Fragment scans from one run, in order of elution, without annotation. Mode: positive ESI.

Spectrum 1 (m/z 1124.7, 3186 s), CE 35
x: 1065.7; I: 1000
x: 1066.7; I: 995
x: 1106.7; I: 244
x: 1105.7; I: 228
x: 994.6; I: 79
x: 995.7; I: 75

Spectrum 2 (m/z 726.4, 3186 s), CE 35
x: 596.3; I: 1000
x: 708.3; I: 767
x: 609.3; I: 476
x: 707.6; I: 216
x: 613.8; I: 104
x: 560.2; I: 89
x: 529.4; I: 82
x: 597.5; I: 78
x: 639.8; I: 56
x: 648.5; I: 54
x: 515.6; I: 42

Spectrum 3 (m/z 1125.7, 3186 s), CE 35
x: 1066.7; I: 1000
x: 1067.6; I: 708
x: 1106.6; I: 272
x: 1107.7; I: 188
x: 1066.0; I: 133
x: 995.6; I: 76
x: 996.7; I: 44
x: 1096.6; I: 43

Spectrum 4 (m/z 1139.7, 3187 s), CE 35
x: 1081.6; I: 1000
x: 1121.6; I: 414
x: 1010.7; I: 41

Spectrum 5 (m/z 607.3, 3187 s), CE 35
x: 547.3; I: 1000
x: 548.3; I: 158
x: 395.2; I: 121
x: 575.3; I: 62

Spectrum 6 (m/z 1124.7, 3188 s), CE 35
x: 1066.6; I: 1000
x: 1065.6; I: 622
x: 1106.6; I: 268
x: 1105.7; I: 156
x: 995.5; I: 64
x: 994.6; I: 44
x: 1096.7; I: 41
x: 1038.6; I: 41

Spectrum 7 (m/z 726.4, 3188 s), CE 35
x: 596.4; I: 1000
x: 707.8; I: 324
x: 708.4; I: 312
x: 609.4; I: 280
x: 613.4; I: 147
x: 614.5; I: 126
x: 612.4; I: 64
x: 529.5; I: 50
x: 291.3; I: 47
x: 627.5; I: 44

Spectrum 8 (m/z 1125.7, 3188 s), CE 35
x: 1066.6; I: 1000
x: 1067.6; I: 730
x: 1106.6; I: 215
x: 1107.7; I: 201
x: 995.6; I: 79
x: 996.7; I: 50

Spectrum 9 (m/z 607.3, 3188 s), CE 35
x: 547.3; I: 1000
x: 548.4; I: 173
x: 395.3; I: 109
x: 575.3; I: 63

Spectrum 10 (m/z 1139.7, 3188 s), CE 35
x: 1081.5; I: 1000
x: 1121.6; I: 368

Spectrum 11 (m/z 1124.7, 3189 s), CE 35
x: 1066.7; I: 1000
x: 1065.7; I: 636
x: 1106.6; I: 251
x: 1105.7; I: 132
x: 995.5; I: 79
x: 994.6; I: 48
x: 1038.8; I: 40

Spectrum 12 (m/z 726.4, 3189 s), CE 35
x: 596.5; I: 1000
x: 708.1; I: 825
x: 609.3; I: 228
x: 597.5; I: 119
x: 608.5; I: 99
x: 613.4; I: 92
x: 614.4; I: 75
x: 578.2; I: 66
x: 505.0; I: 51
x: 595.2; I: 46
x: 667.4; I: 45

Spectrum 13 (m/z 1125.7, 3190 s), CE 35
x: 1066.7; I: 1000
x: 1067.6; I: 940
x: 1107.7; I: 252
x: 1106.6; I: 237
x: 1066.0; I: 125
x: 996.6; I: 68
x: 995.6; I: 63

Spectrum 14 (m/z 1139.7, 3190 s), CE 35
x: 1081.6; I: 1000
x: 1121.6; I: 368
x: 1010.5; I: 42

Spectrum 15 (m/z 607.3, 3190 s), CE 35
x: 547.3; I: 1000
x: 548.3; I: 165
x: 395.2; I: 162
x: 575.2; I: 57

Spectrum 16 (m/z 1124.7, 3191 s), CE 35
x: 1066.6; I: 1000
x: 1065.6; I: 646
x: 1106.6; I: 258
x: 1105.7; I: 145
x: 995.6; I: 55
x: 994.5; I: 49
x: 1038.7; I: 41

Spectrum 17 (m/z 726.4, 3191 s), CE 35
x: 596.4; I: 1000
x: 708.2; I: 754
x: 613.3; I: 292
x: 608.4; I: 282
x: 609.4; I: 256
x: 614.4; I: 121
x: 709.2; I: 85
x: 413.3; I: 50
x: 499.3; I: 47
x: 243.5; I: 44
x: 514.3; I: 42

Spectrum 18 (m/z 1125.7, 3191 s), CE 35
x: 1067.6; I: 1000
x: 1066.6; I: 900
x: 1107.7; I: 286
x: 1106.6; I: 199
x: 996.6; I: 71
x: 995.7; I: 67

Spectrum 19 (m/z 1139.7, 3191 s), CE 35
x: 1081.6; I: 1000
x: 1121.6; I: 384

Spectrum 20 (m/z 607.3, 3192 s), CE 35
x: 547.3; I: 1000
x: 395.2; I: 154
x: 548.3; I: 133
x: 575.3; I: 60

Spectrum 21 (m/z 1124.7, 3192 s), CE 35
x: 1066.6; I: 1000
x: 1065.7; I: 821
x: 1106.6; I: 259
x: 1105.7; I: 182
x: 995.5; I: 63
x: 994.5; I: 52

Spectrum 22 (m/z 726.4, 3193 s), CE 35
x: 596.4; I: 1000
x: 608.7; I: 638
x: 708.2; I: 610
x: 609.4; I: 389
x: 613.6; I: 335
x: 707.3; I: 331
x: 597.4; I: 202
x: 523.6; I: 117
x: 443.3; I: 116
x: 472.4; I: 114
x: 627.5; I: 105
x: 460.5; I: 86
x: 639.2; I: 82
x: 612.2; I: 60
x: 591.5; I: 59
x: 447.3; I: 59
x: 429.1; I: 56
x: 588.4; I: 55
x: 396.4; I: 54
x: 614.6; I: 47
x: 559.4; I: 45
x: 628.8; I: 44
x: 410.4; I: 43

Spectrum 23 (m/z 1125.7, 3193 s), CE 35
x: 1066.6; I: 1000
x: 1067.6; I: 457
x: 1106.7; I: 247
x: 1107.7; I: 114
x: 995.6; I: 65

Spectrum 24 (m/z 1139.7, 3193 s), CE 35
x: 1081.6; I: 1000
x: 1121.6; I: 399

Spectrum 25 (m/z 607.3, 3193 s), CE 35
x: 547.3; I: 1000
x: 395.3; I: 163
x: 548.3; I: 139
x: 575.3; I: 68

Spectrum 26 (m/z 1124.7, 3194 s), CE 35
x: 1066.6; I: 1000
x: 1065.6; I: 627
x: 1106.7; I: 197
x: 1105.8; I: 161
x: 995.6; I: 64
x: 994.6; I: 46
x: 1038.6; I: 43

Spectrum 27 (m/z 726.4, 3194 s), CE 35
x: 596.4; I: 1000
x: 708.4; I: 594
x: 609.1; I: 456
x: 613.5; I: 196
x: 707.4; I: 135
x: 709.4; I: 79
x: 303.6; I: 48
x: 427.2; I: 45
x: 255.2; I: 43
x: 335.4; I: 42
x: 599.9; I: 41
x: 529.3; I: 40

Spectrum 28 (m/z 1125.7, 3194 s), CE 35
x: 1066.6; I: 1000
x: 1067.6; I: 571
x: 1106.6; I: 235
x: 1107.7; I: 130
x: 995.6; I: 75

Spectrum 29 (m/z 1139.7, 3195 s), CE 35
x: 1081.6; I: 1000
x: 1121.6; I: 422

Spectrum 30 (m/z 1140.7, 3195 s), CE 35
x: 1081.7; I: 1000
x: 1082.6; I: 798
x: 1121.7; I: 342
x: 1122.7; I: 335
x: 1010.6; I: 44

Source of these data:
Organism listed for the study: Brassica oleracea var. capitata
Mass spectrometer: LTQ-FT (Thermo Fisher Scientific)
Sample: treatment: 0t compost; cultivar: YR Seisyun; tissue: leaf
Title: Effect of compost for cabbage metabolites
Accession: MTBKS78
